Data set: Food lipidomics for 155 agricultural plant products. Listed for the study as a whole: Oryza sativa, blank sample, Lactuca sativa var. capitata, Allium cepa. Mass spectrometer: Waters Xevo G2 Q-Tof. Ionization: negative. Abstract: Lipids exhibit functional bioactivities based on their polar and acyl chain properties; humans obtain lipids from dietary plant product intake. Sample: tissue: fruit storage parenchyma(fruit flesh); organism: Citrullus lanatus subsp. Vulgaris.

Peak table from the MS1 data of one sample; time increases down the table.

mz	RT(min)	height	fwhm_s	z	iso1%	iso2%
299.197	5.59	2.2e2	3	-	-	-
119.026	5.59	1.5e2	2	-	-	-
299.200	5.59	3.5e2	4	-	-	-
883.612	5.59	2.2e2	2	-	-	-
134.036	5.59	1.9e2	3	-	-	-
845.602	5.59	1.9e2	3	-	-	-
890.680	5.60	4.9e2	3	1	25	-
874.709	5.60	2.0e2	2	-	-	-
672.456	5.60	1.9e2	2	-	-	-
221.844	5.61	4.6e2	3	-	-	-
891.678	5.61	2.9e2	2	-	-	-
931.609	5.61	1.8e2	1	-	-	-
124.049	5.61	4.3e2	2	-	-	-
950.721	5.61	2.9e2	2	-	-	-
831.614	5.61	2.2e2	2	-	-	-
696.460	5.61	1.5e2	2	-	-	-
160.892	5.61	1.5e2	2	-	-	-
257.818	5.62	4.1e2	1	-	-	-
299.204	5.62	2.6e2	4	-	-	-
830.597	5.63	3.2e2	2	-	-	-
654.582	5.63	3.4e2	3	1	54	-
322.714	5.63	2.6e2	2	-	-	-
122.036	5.63	2.4e2	1	-	-	-
925.653	5.63	1.8e2	3	-	-	-
219.846	5.64	4.6e2	4	-	-	-
731.630	5.64	1.7e2	4	1	56	-
900.641	5.64	2.5e2	2	-	-	-
832.606	5.64	3.0e2	2	-	-	-
146.878	5.65	1.5e2	2	-	-	-
199.807	5.65	3.3e2	2	-	-	-
255.824	5.65	2.8e2	4	-	-	-
243.900	5.65	2.5e2	2	-	-	-
874.602	5.65	1.6e2	2	-	-	-
899.637	5.66	5.0e2	3	-	-	-
704.604	5.66	1.5e2	5	-	-	-
868.614	5.66	5.4e2	4	-	-	-
142.881	5.66	2.6e2	4	-	-	-
146.966	5.66	1.9e2	2	-	-	-
637.597	5.67	4.9e2	2	-	-	-
843.636	5.67	3.1e2	1	-	-	-
261.895	5.67	1.6e2	2	-	-	-
844.634	5.67	5.1e2	3	-	-	-
832.629	5.67	1.8e2	4	-	-	-
221.842	5.68	3.6e2	2	-	-	-
320.716	5.68	3.4e2	5	-	-	-
144.880	5.68	2.9e2	3	-	-	-
121.041	5.68	2.8e2	3	-	-	-
134.044	5.68	1.8e2	2	-	-	-
160.848	5.68	1.6e2	1	-	-	-
169.053	5.69	2.1e2	2	-	-	-
955.623	5.69	2.0e2	2	-	-	-
324.704	5.69	3.4e2	1	-	-	-
106.041	5.69	2.6e2	1	-	-	-
816.583	5.69	1.5e2	2	-	-	-
299.199	5.70	4.0e2	1	-	-	-
144.889	5.70	1.5e2	2	-	-	-
199.804	5.70	5.3e2	4	-	-	-
840.600	5.70	5.2e2	2	-	-	-
899.635	5.70	3.2e2	2	-	-	-
182.834	5.70	1.7e2	1	-	-	-
778.589	5.71	3.3e2	4	-	-	-
257.824	5.71	2.9e2	2	-	-	-
669.449	5.71	2.4e2	2	-	-	-
695.473	5.71	2.3e2	4	-	-	-
842.601	5.71	2.1e2	5	-	-	-
728.640	5.71	3.5e2	4	-	-	-
671.476	5.71	2.7e2	2	-	-	-
868.605	5.72	3.5e2	3	-	-	-
977.745	5.72	3.7e2	4	-	-	-
841.614	5.72	3.5e2	1	-	-	-
830.592	5.72	2.8e2	3	-	-	-
869.623	5.72	2.2e2	2	-	-	-
693.458	5.72	1.6e2	1	-	-	-
1025.735	5.73	3.4e2	4	-	-	-
124.050	5.73	2.5e2	3	-	-	-
832.615	5.73	2.3e2	2	-	-	-
695.460	5.73	2.4e2	2	-	-	-
859.626	5.73	1.6e2	2	-	-	-
187.942	5.74	3.2e2	2	-	-	-
106.039	5.74	2.1e2	3	-	-	-
804.588	5.74	2.6e2	2	-	-	-
322.715	5.74	3.5e2	2	-	-	-
882.570	5.74	2.0e2	2	-	-	-
1050.554	5.75	1.9e2	2	-	-	-
872.626	5.75	2.6e2	2	-	-	-
119.023	5.75	2.1e2	2	-	-	-
324.714	5.75	2.1e2	2	-	-	-
136.050	5.75	2.0e2	4	-	-	-
121.037	5.76	1.8e2	2	-	-	-
139.003	5.76	1.6e2	1	-	-	-
243.900	5.76	3.6e2	2	-	-	-
257.818	5.76	2.2e2	2	-	-	-
299.198	5.77	3.8e2	2	-	-	-
832.601	5.77	2.4e2	4	-	-	-
887.610	5.77	1.6e2	3	-	-	-
122.032	5.77	1.6e2	5	-	-	-
432.631	5.77	1.6e2	1	-	-	-
984.704	5.77	2.4e2	3	-	-	-
148.050	5.77	2.1e2	8	-	-	-
144.881	5.78	3.3e2	4	-	-	-
1030.690	5.78	2.5e2	4	-	-	-
485.281	5.78	2.2e2	2	-	-	-
968.680	5.78	4.7e2	4	-	-	-
243.898	5.78	2.9e2	1	-	-	-
886.647	5.79	3.1e2	3	-	-	-
669.457	5.79	3.0e2	3	-	-	-
100.924	5.79	2.1e2	3	-	-	-
884.661	5.79	1.9e2	3	-	-	-
199.802	5.79	5.0e2	3	-	-	-
860.608	5.79	1.5e2	3	-	-	-
857.661	5.79	1.9e2	1	-	-	-
860.627	5.80	3.0e2	3	-	-	-
142.882	5.80	2.5e2	4	-	-	-
922.584	5.80	1.7e2	4	-	-	-
169.877	5.80	3.0e2	2	-	-	-
1002.764	5.80	2.2e2	3	-	-	-
882.638	5.81	3.5e2	5	-	-	-
1073.751	5.81	3.3e2	2	-	-	-
134.039	5.81	2.1e2	2	-	-	-
201.796	5.81	1.9e2	2	-	-	-
798.616	5.81	3.3e2	1	-	-	-
695.483	5.81	1.6e2	1	-	-	-
107.025	5.82	2.8e2	3	-	-	-
868.605	5.82	2.4e2	2	-	-	-
182.836	5.82	1.9e2	3	-	-	-
146.961	5.82	3.3e2	2	-	-	-
1090.738	5.82	3.2e2	2	-	-	-
257.818	5.82	2.3e2	3	-	-	-
910.609	5.82	2.2e2	1	-	-	-
861.625	5.82	2.2e2	4	-	-	-
148.045	5.82	2.0e2	2	-	-	-
1065.705	5.82	1.6e2	2	-	-	-
221.842	5.82	3.6e2	6	-	-	-
123.054	5.82	1.6e2	3	-	-	-
146.878	5.83	2.0e2	5	-	-	-
693.449	5.83	1.8e2	1	-	-	-
873.611	5.83	1.6e2	2	-	-	-
299.203	5.83	4.3e2	4	-	-	-
825.638	5.83	3.8e2	2	-	-	-
832.616	5.84	5.1e2	2	-	-	-
107.022	5.84	3.9e2	2	-	-	-
136.050	5.84	3.0e2	2	-	-	-
144.876	5.84	2.8e2	2	-	-	-
255.823	5.84	2.2e2	3	-	-	-
860.591	5.84	1.8e2	2	-	-	-
883.655	5.85	2.9e2	2	-	-	-
324.710	5.85	1.8e2	2	-	-	-
322.716	5.85	2.8e2	3	-	-	-
101.930	5.85	2.1e2	2	-	-	-
158.976	5.85	4.4e2	4	-	-	-
898.578	5.85	2.4e2	3	-	-	-
754.664	5.85	2.4e2	2	-	-	-
1002.752	5.86	1.9e2	3	-	-	-
729.643	5.87	5.0e2	2	-	-	-
195.809	5.87	5.0e2	3	-	-	-
134.035	5.87	4.0e2	3	-	-	-
219.852	5.87	3.6e2	2	-	-	-
797.602	5.87	3.4e2	2	-	-	-
144.884	5.87	2.8e2	2	-	-	-
138.019	5.87	3.1e2	1	-	-	-
257.817	5.87	2.1e2	1	-	-	-
682.639	5.88	3.7e2	3	1	42	-
669.451	5.88	3.4e2	2	-	-	-
148.052	5.88	2.4e2	1	-	-	-
952.743	5.88	4.6e2	2	1	52	-
299.202	5.88	4.3e2	2	-	-	-
263.888	5.89	2.1e2	3	-	-	-
107.027	5.90	2.2e2	3	-	-	-
187.862	5.90	1.5e2	1	-	-	-
780.597	5.90	3.3e2	1	-	-	-
671.471	5.90	3.0e2	3	-	-	-
257.823	5.90	2.6e2	1	-	-	-
729.652	5.90	4.9e2	3	-	-	-
842.606	5.90	4.3e2	5	-	-	-
146.966	5.91	3.0e2	2	-	-	-
871.628	5.91	3.6e2	6	-	-	-
320.714	5.91	3.1e2	3	-	-	-
697.483	5.91	2.2e2	3	-	-	-
874.632	5.92	3.8e2	2	-	-	-
832.601	5.92	2.0e2	3	-	-	-
952.743	5.93	4.0e2	2	-	-	-
727.625	5.93	3.6e2	4	-	-	-
162.840	5.93	2.5e2	3	-	-	-
106.041	5.93	2.4e2	3	-	-	-
710.630	5.93	5.3e2	3	-	-	-
824.632	5.93	4.5e2	2	-	-	-
144.880	5.93	2.1e2	5	-	-	-
694.636	5.93	1.9e2	3	-	-	-
872.644	5.94	5.0e2	5	-	-	-
732.600	5.94	1.7e2	3	-	-	-
127.053	5.94	1.5e2	2	-	-	-
757.627	5.94	4.4e2	3	-	-	-
730.627	5.94	5.5e2	2	-	-	-
869.612	5.94	3.6e2	2	-	-	-
144.884	5.94	2.7e2	4	-	-	-
711.634	5.95	2.8e2	4	-	-	-
812.626	5.95	2.6e2	4	-	-	-
142.882	5.95	2.8e2	2	-	-	-
1029.754	5.95	1.8e2	2	-	-	-
134.035	5.96	2.7e2	3	-	-	-
